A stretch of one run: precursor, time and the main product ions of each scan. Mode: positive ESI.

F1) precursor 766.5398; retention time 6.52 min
184.0734	11
339.2901	9
625.5201	100
766.5464	84

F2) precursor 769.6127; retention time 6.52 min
184.0732	100
185.0760	7
580.5363	8
586.4928	7
625.5190	5
626.5214	6
627.5259	8
628.5291	40
710.4807	7
758.5694	14

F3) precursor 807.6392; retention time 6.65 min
146.9815	6
184.0734	100
185.0762	5
602.5234	9
623.5023	7
624.5052	49
747.4922	5
748.4983	58

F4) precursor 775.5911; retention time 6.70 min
184.0736	12
185.0771	4
186.0781	3
385.2742	16
386.2781	19
390.2775	9
391.2805	8
634.5281	5
757.5345	1
775.5806	100

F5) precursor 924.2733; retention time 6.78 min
184.0744	2
221.0861	2
223.0661	2
266.9994	3
281.0513	6
285.0090	2
297.0807	3
299.0630	2
341.0191	10
355.0702	32
359.0240	1
371.1007	34
415.0385	2
429.0886	32
445.1204	23
503.1120	2
519.1418	7
577.1259	2
782.5593	2
889.2343	20
924.2713	100

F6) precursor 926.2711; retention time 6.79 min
221.0852	3
281.0439	6
297.0889	2
299.0617	2
341.0196	6
355.0724	18
356.0725	12
357.0685	9
359.0217	2
361.0268	1
371.1012	9
372.1024	9
373.1002	12
429.0863	12
430.0866	7
431.0862	9
445.1124	2
445.1277	4
446.1216	4
447.1207	9
503.1139	4
519.1349	2
521.1429	3
811.6038	2
891.2134	5
891.2256	2
891.2441	8
926.2710	100

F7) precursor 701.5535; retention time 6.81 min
184.0731	5
266.2851	4
337.2740	89
338.2775	100
364.2610	42
365.2648	37
461.2868	4
560.5122	24
683.5184	7

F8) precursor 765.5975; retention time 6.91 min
184.0724	13
185.0762	6
186.0770	7
187.0798	3
188.0807	1
378.2817	1
387.2812	1
579.5308	1
580.5389	15
610.5181	1
624.5435	7
705.4927	1
706.4757	2
765.5994	100

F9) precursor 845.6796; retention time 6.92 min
86.0974	4
125.0005	1
184.0736	21
185.0764	1
198.0879	2
762.5928	1
774.6008	11
782.5599	2
786.6060	1
787.6048	4
798.5131	1
832.5733	1
834.6041	5
845.6724	100

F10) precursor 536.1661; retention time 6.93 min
147.0646	11
149.0439	6
221.0846	9
281.0510	94
299.0615	24
326.9664	14
341.0174	12
344.9774	5
359.0296	4
415.0367	27
503.1072	37
519.1382	28
536.1658	100

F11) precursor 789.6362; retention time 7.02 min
184.0739	100
185.0768	49
186.0781	35
187.0811	5
787.0677	5

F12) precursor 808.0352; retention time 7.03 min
146.9816	10
184.0735	24
603.5338	19
625.5171	78
749.5096	100

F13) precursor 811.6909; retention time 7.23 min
184.0742	100
185.0771	15

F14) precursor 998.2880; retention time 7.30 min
184.0736	7
221.0836	2
223.0629	1
266.9982	2
281.0503	4
285.0097	2
295.1010	1
297.0822	2
299.0617	2
341.0180	6
355.0698	21
359.0269	2
371.1016	21
389.1064	1
415.0399	1
429.0895	16
445.1210	16
503.1057	8
519.1375	4
651.1456	2
725.1581	1
769.5903	1
834.5992	4
963.2531	10
981.5735	1
998.2901	100

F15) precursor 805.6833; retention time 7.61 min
184.0733	24
622.4875	2
622.6109	2
746.4789	2
746.6026	4
805.6792	100

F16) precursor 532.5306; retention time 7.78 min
89.0605	14
133.0832	3
151.0954	48
266.2840	2
333.3004	2
515.5103	3
532.5327	100

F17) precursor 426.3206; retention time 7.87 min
86.0989	2
104.1052	2
118.9209	3
136.9307	1
162.9469	18
180.9563	6
184.0729	4
222.0194	4
240.0297	3
243.1454	1
244.1371	1
264.2682	13
265.2722	6
285.6839	1
347.2332	1
404.3167	3
417.3129	16
417.8169	5
426.3191	100

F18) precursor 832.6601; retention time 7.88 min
184.0722	2
517.8540	1
612.6039	2
630.6208	3
631.6225	2
649.5150	2
773.5085	3
792.5536	1
803.1239	2
803.6264	2
829.9716	1
830.4857	1
832.6616	100

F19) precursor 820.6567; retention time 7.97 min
184.0722	4
604.6037	1
605.6068	1
612.6016	1
613.6099	1
615.5738	1
631.6220	1
632.6252	1
636.6282	1
637.5466	1
637.6279	5
760.6218	1
761.5439	6
761.6213	12
762.6042	1
790.6107	1
791.1177	4
791.6176	2
818.0025	1
820.6483	100

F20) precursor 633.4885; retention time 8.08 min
262.2510	4
263.2457	3
264.2684	28
265.2731	12
280.2671	3
282.2790	4
283.2840	2
339.2202	2
369.3983	2
603.6315	2
615.6274	12
633.4844	100

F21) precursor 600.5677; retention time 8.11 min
264.2678	9
313.2760	5
327.2882	6
369.3522	1
383.3113	1
565.5190	22
583.5248	2
600.5688	100

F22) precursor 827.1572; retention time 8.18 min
184.0733	100
827.1623	54

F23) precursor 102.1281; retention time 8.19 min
58.0674	14
60.0474	55
60.0840	36
72.0821	3
74.0979	5
102.1296	100

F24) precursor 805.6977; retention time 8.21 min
124.9986	2
184.0729	35
185.0763	8
186.0779	7
600.4988	2
622.4865	6
745.5109	2
746.4763	4
801.6708	3
802.6827	2
805.6938	100

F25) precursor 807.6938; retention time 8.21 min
184.0719	2
618.6210	1
624.5015	2
624.5663	3
624.6260	8
748.4962	1
748.5623	6
748.6172	23
807.6918	100

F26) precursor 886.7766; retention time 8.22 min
86.0972	6
198.0885	3
600.6016	1
618.6161	1
640.6007	16
703.5756	1
764.5942	15
815.7009	4
823.6685	5
824.6706	1
827.5423	1
827.5857	2
837.6548	1
857.1467	1
868.7219	2
886.7734	100

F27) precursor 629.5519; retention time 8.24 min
121.1021	1
156.1453	1
262.2499	2
263.2570	1
264.2691	2
265.2604	1
265.2765	1
282.2796	1
293.2864	1
383.3154	3
384.3197	3
411.3453	5
412.3509	11
439.3788	3
440.3808	4
467.4115	2
468.4087	3
611.5883	1
611.6085	1
627.5403	1
629.5488	100

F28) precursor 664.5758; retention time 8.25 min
264.2698	5
339.2920	10
341.3039	4
363.2895	4
365.3051	8
367.3202	5
440.2027	4
495.2691	6
496.2684	11
551.3287	7
552.3335	16
608.3925	18
628.6066	7
629.5499	100
646.6146	16
647.5499	26

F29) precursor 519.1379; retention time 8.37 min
73.0461	6
147.0650	15
149.0440	10
221.0864	5
265.0191	8
281.0509	100
297.0796	7
299.0628	32
326.9684	17
341.0158	13
344.9796	7
359.0316	7
415.0419	36
503.1054	42
519.1401	59

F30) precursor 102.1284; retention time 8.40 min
58.0674	12
60.0472	67
60.0836	35
74.0985	8
102.1294	100

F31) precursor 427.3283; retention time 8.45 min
86.0965	2
118.9179	1
121.1006	1
136.9315	2
162.9460	15
180.9556	4
184.0743	2
185.1177	5
198.9721	1
203.1293	3
222.0193	4
240.0283	2
264.2675	9
266.2871	1
295.2041	3
295.7014	1
297.2444	3
315.2478	3
317.2181	1
344.9823	2
403.1866	1
412.3202	2
418.3221	18
418.8258	9
424.3387	2
427.3276	100

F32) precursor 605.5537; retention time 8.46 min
236.2370	2
252.2677	2
253.2718	3
264.2686	28
265.2717	24
282.2798	4
283.2832	3
575.5980	2
587.5957	7
605.5543	100

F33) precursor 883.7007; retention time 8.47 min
614.6213	1
627.4628	1
632.6450	1
654.6182	20
778.6093	21
823.7044	1
837.6860	10
848.6827	1
854.1537	1
865.6976	1
883.6996	100

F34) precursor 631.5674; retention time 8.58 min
250.2526	10
251.2552	6
262.2529	100
263.2563	78
264.2690	14
265.2722	11
280.2641	14
281.2662	11
601.6113	8
613.6115	34
631.5651	17

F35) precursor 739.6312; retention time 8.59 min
59.0636	5
219.1713	3
243.2179	2
265.2672	4
282.2805	10
369.3543	7
370.3592	16
457.3676	1
680.4985	13
727.5616	9
739.6287	100

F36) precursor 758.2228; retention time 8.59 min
147.0656	2
184.0726	40
221.0834	3
281.0501	14
299.0628	5
341.0168	6
355.0692	6
415.0340	5
429.0881	11
503.1064	17
758.2215	100

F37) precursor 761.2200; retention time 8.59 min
184.0725	41
185.0759	8
221.0798	3
222.0807	2
225.0421	2
281.0547	6
282.0512	5
283.0477	5
299.0632	2
328.9590	2
341.0190	2
342.0213	4
343.0167	4
356.0677	3
357.0701	3
358.0661	2
416.0504	2
417.0438	2
418.0425	3
430.0864	3
431.0859	3
432.0845	3
503.1072	2
504.1068	4
505.1068	5
506.1067	7
758.7798	2
761.2213	100

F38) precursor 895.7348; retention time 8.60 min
601.5228	5
613.4824	10
615.5026	9
654.6174	6
771.6112	3
778.6085	11
837.6813	49
877.7255	8
895.7359	100

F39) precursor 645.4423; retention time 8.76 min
250.2557	1
262.2526	3
263.2575	3
264.2693	3
265.2739	1
278.2824	1
279.2867	1
289.0966	1
345.1683	1
367.3333	1
369.3491	1
383.2129	1
401.2192	1
439.2730	1
457.2878	1
533.3273	1
589.3806	2
615.6229	1
627.6246	3
645.4447	100

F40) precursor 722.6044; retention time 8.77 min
147.1189	5
175.1469	4
229.1954	4
243.2083	6
301.2140	5
369.3528	100
579.3624	5
607.5657	9
687.5766	5
705.4987	33
722.6072	48

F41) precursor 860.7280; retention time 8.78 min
259.2079	6
385.2728	4
521.4510	4
543.4407	3
547.4596	3
549.4868	14
569.4526	8
571.4710	5
573.4917	3
597.4941	5
677.5504	4
702.5518	4
801.5290	8
801.6364	3
825.6957	72
843.7106	5
860.7263	100

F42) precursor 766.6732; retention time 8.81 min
88.0774	2
88.1129	22
184.0717	18
247.2008	1
291.2273	2
333.2040	16
467.3522	4
577.5187	8
581.5419	6
583.5184	3
625.5146	4
684.6253	3
701.5453	14
701.5674	8
706.4996	12
707.4714	12
707.5231	11
764.1198	3
766.6700	100

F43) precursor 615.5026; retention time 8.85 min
71.0879	1
121.1014	1
135.1140	1
147.1155	1
151.1118	1
161.1314	1
163.1123	1
241.1912	1
259.2045	1
264.2686	12
265.2493	1
265.2718	9
277.2157	5
279.2848	1
295.2268	1
339.2890	1
523.4482	1
564.3484	1
615.4954	100

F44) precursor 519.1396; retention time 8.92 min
73.0459	4
147.0644	16
149.0456	7
207.0353	7
221.0846	7
265.0171	4
267.0023	7
281.0517	100
299.0632	38
326.9662	21
341.0182	18
344.9767	9
415.0362	33
503.1098	46
519.1395	38

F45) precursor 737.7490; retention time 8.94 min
88.1130	44
264.2674	5
341.2099	4
614.6204	3
632.6331	25
650.6499	13
702.5730	3
709.5569	16
737.7496	100

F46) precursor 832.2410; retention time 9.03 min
184.0739	3
221.0836	4
266.9996	1
281.0513	8
299.0621	2
341.0175	3
355.0705	26
415.0387	3
429.0883	3
503.1052	5
577.1273	2
649.5228	2
772.6051	1
773.5121	2
815.2103	1
815.7097	1
832.2410	100

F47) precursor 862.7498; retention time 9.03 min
261.2220	7
313.2754	5
515.4412	4
523.4525	6
541.4700	4
545.4536	4
547.4724	4
549.4875	19
563.4652	4
565.4774	4
571.4720	14
573.4890	11
575.4991	11
577.5082	5
589.4814	7
591.4810	3
597.4888	17
599.5023	10
617.5096	3
743.6310	2
780.5463	5
804.5547	4
809.6982	3
827.7145	60
835.7174	5
845.7209	3
853.7313	49
862.7414	100

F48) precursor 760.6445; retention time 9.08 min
184.0726	100
185.0758	5
461.3624	7
463.3776	17
465.3925	11
573.4855	5
599.5009	12
743.6143	7
760.6392	62

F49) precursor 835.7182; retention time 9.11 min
184.0726	7
261.2249	2
523.4483	4
524.4741	3
550.5129	2
562.4519	5
575.5059	2
576.5124	2
578.5135	2
579.4677	5
652.5330	6
652.5991	28
776.5898	40
776.6407	2
800.6835	3
818.6906	5
832.9422	2
835.7165	100

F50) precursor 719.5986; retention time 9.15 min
184.0727	3
325.2141	3
333.2373	6
343.2250	12
351.2494	13
369.3516	2
439.3746	2
711.5703	37
719.5959	100

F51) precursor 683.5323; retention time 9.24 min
315.1928	17
360.3527	12
367.3359	19
368.3391	23
369.3511	58
370.3551	100
640.6292	26
648.5804	30
683.5343	74

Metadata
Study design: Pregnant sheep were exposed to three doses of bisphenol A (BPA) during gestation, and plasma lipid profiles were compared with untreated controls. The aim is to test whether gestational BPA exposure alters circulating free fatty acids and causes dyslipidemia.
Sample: run type: pooled QC
Title: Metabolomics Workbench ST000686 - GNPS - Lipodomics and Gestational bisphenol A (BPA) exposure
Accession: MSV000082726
